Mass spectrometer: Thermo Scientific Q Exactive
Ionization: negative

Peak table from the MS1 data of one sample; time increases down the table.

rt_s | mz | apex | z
506 | 164.035 | 4.5e4 | -
507 | 138.860 | 3.5e4 | -
507 | 78.959 | 2.4e5 | -
508 | 149.945 | 3.2e5 | -
508 | 245.103 | 6.0e4 | -
509 | 140.963 | 3.5e5 | -
509 | 110.985 | 2.9e5 | -
509 | 189.052 | 5.2e4 | -
509 | 105.955 | 1.0e5 | -
509 | 123.947 | 5.5e4 | -
509 | 125.946 | 4.1e4 | -
509 | 83.050 | 3.6e4 | -
510 | 103.957 | 2.0e5 | -
510 | 92.025 | 6.7e4 | -
510 | 202.029 | 5.1e4 | -
510 | 217.108 | 4.8e4 | -
510 | 283.029 | 3.9e4 | -
511 | 613.140 | 3.9e4 | -
512 | 140.963 | 3.5e5 | 1
512 | 123.858 | 7.4e4 | -
512 | 125.854 | 5.7e4 | -
514 | 179.038 | 1.8e5 | -
514 | 299.006 | 8.9e4 | -
514 | 428.059 | 3.4e4 | -
515 | 141.071 | 3.3e5 | -
515 | 123.946 | 6.5e4 | -
515 | 393.542 | 5.2e4 | -
515 | 383.548 | 3.5e4 | -
515 | 383.052 | 2.4e5 | 2
515 | 766.108 | 5.4e4 | -
515 | 125.945 | 5.1e4 | -
515 | 263.012 | 4.6e4 | -
516 | 314.946 | 4.3e4 | -
516 | 125.855 | 4.2e4 | -
516 | 440.132 | 3.2e4 | -
517 | 141.071 | 3.0e5 | -
517 | 218.006 | 1.5e5 | -
517 | 123.947 | 6.0e4 | -
517 | 83.001 | 4.4e4 | -
517 | 219.562 | 8.5e4 | -
517 | 123.858 | 6.3e4 | -
517 | 628.056 | 6.2e4 | -
518 | 174.016 | 2.0e5 | -
518 | 171.006 | 2.2e5 | -
518 | 302.534 | 1.1e5 | -
518 | 125.946 | 4.1e4 | -
520 | 175.025 | 6.4e4 | -
520 | 140.964 | 3.2e5 | -
522 | 217.072 | 5.9e4 | -
523 | 141.071 | 3.1e5 | -
523 | 140.963 | 3.1e5 | 1
524 | 540.054 | 2.0e5 | 1
524 | 744.105 | 5.5e4 | -
524 | 684.084 | 5.1e4 | -
526 | 203.056 | 7.2e4 | -
528 | 141.070 | 3.1e5 | 1
528 | 83.049 | 4.8e4 | -
528 | 229.012 | 4.0e4 | -
529 | 97.931 | 4.0e4 | -
529 | 142.925 | 3.9e4 | -
530 | 118.927 | 5.4e4 | -
531 | 337.001 | 3.4e4 | -
531 | 159.939 | 2.0e5 | -
531 | 221.060 | 3.4e4 | -
532 | 140.963 | 2.9e5 | -
532 | 179.038 | 1.9e5 | -
532 | 117.929 | 1.8e5 | 1
532 | 323.029 | 8.7e4 | -
532 | 613.140 | 6.9e4 | 1
532 | 220.996 | 5.2e4 | -
533 | 174.992 | 2.7e5 | -
533 | 100.926 | 7.6e4 | -
534 | 161.936 | 5.2e4 | -
534 | 256.996 | 4.5e4 | -
534 | 140.964 | 2.7e5 | -
534 | 122.033 | 1.7e5 | -
534 | 144.916 | 6.4e4 | -
534 | 195.906 | 4.9e4 | -
535 | 111.009 | 7.2e4 | -
535 | 156.945 | 4.5e4 | -
536 | 129.019 | 2.5e5 | 1
536 | 136.892 | 9.1e4 | -
536 | 187.905 | 4.8e4 | -
536 | 236.953 | 4.7e4 | -
536 | 135.895 | 3.2e4 | -
536 | 194.906 | 3.1e5 | -
536 | 140.963 | 2.9e5 | -
536 | 571.068 | 1.5e5 | -
536 | 568.058 | 8.0e4 | 1
536 | 114.934 | 7.7e4 | -
536 | 587.030 | 6.7e4 | -
537 | 134.895 | 3.0e5 | -
537 | 132.982 | 4.4e4 | -
539 | 141.070 | 2.7e5 | -
539 | 165.019 | 2.4e5 | 1
540 | 148.906 | 8.8e4 | -
542 | 205.072 | 1.4e5 | -
544 | 161.046 | 2.5e5 | 1
544 | 141.071 | 1.9e5 | -
545 | 96.976 | 1.8e5 | -
545 | 189.040 | 7.6e4 | -
545 | 198.954 | 6.2e4 | -
546 | 131.035 | 2.4e5 | 1
546 | 191.056 | 9.1e4 | -
546 | 304.061 | 7.9e4 | -
546 | 297.107 | 5.3e4 | -
546 | 83.001 | 4.3e4 | -
546 | 280.957 | 4.3e4 | -
546 | 98.972 | 2.0e5 | -
546 | 140.963 | 2.0e5 | -
547 | 179.038 | 1.8e5 | -
547 | 156.997 | 5.2e4 | -
548 | 123.027 | 4.9e4 | -
548 | 177.040 | 6.6e4 | -
549 | 76.970 | 4.6e4 | -
550 | 410.564 | 4.6e4 | -
551 | 175.025 | 1.2e5 | -
551 | 448.004 | 9.9e4 | -
552 | 188.957 | 4.0e4 | -
552 | 171.911 | 3.7e4 | -
553 | 169.985 | 3.1e5 | -
553 | 141.071 | 1.8e5 | -
553 | 235.046 | 4.7e4 | -
553 | 140.964 | 2.0e5 | -
553 | 179.038 | 1.9e5 | 1
553 | 122.033 | 1.5e5 | -
553 | 134.865 | 8.5e4 | -
553 | 259.022 | 5.2e4 | -
553 | 168.043 | 3.7e4 | -
553 | 115.921 | 3.5e4 | -
554 | 124.905 | 3.3e4 | -
554 | 95.980 | 4.3e4 | -
556 | 141.070 | 1.9e5 | -
556 | 140.963 | 1.7e5 | -
557 | 505.979 | 1.8e5 | -
558 | 164.021 | 4.7e4 | -
558 | 252.988 | 5.7e4 | -
559 | 282.958 | 3.8e4 | -
560 | 205.035 | 1.4e5 | -
560 | 260.976 | 5.7e4 | -
560 | 322.044 | 3.5e4 | -
560 | 194.030 | 1.3e5 | -
560 | 173.009 | 1.2e5 | -
560 | 293.997 | 1.0e5 | -
560 | 337.040 | 9.2e4 | -
560 | 298.931 | 6.0e4 | -
560 | 288.960 | 3.7e4 | -
561 | 338.066 | 1.1e5 | -
561 | 217.016 | 8.1e4 | -
561 | 336.887 | 7.9e4 | -
561 | 161.009 | 5.2e4 | -
561 | 152.986 | 9.4e4 | -
561 | 185.989 | 8.0e4 | -
561 | 162.893 | 4.9e4 | -
561 | 267.962 | 3.9e4 | -
561 | 496.108 | 3.4e4 | -
562 | 266.900 | 1.8e5 | -
562 | 264.942 | 1.4e5 | -
562 | 282.953 | 1.4e5 | -
562 | 269.910 | 7.5e4 | -
562 | 287.921 | 6.0e4 | -
562 | 186.992 | 4.5e4 | -
562 | 352.968 | 4.3e4 | -
562 | 148.964 | 3.7e4 | -
562 | 355.978 | 3.3e4 | -
562 | 78.936 | 3.2e5 | -
562 | 284.911 | 1.3e5 | -
562 | 194.927 | 6.5e4 | -
562 | 210.992 | 6.4e4 | -
562 | 267.952 | 6.4e4 | -
562 | 285.963 | 5.9e4 | -
562 | 158.916 | 5.4e4 | -
562 | 411.065 | 4.9e4 | -
562 | 160.893 | 3.9e4 | -
562 | 159.894 | 3.5e4 | -
562 | 209.030 | 3.4e4 | -
562 | 198.017 | 3.2e4 | -
562 | 156.895 | 3.2e4 | -
563 | 174.988 | 1.0e5 | -
563 | 212.978 | 4.0e4 | -
563 | 225.004 | 3.9e4 | -
563 | 432.558 | 3.7e4 | -
563 | 163.025 | 3.5e4 | -
564 | 264.952 | 7.4e4 | -
564 | 523.998 | 6.8e4 | -
564 | 295.986 | 6.3e4 | -
564 | 219.012 | 6.1e4 | -
564 | 289.033 | 4.0e4 | -
565 | 285.972 | 1.3e5 | -
565 | 410.563 | 1.3e5 | -
565 | 116.983 | 6.2e4 | -
565 | 175.946 | 5.3e4 | -
565 | 150.921 | 3.8e4 | -
565 | 118.999 | 3.3e4 | -
565 | 282.962 | 2.6e5 | -
565 | 186.965 | 8.8e4 | -
565 | 138.980 | 7.5e4 | -
565 | 139.980 | 5.5e4 | -
565 | 262.032 | 4.9e4 | -
565 | 458.853 | 4.4e4 | -
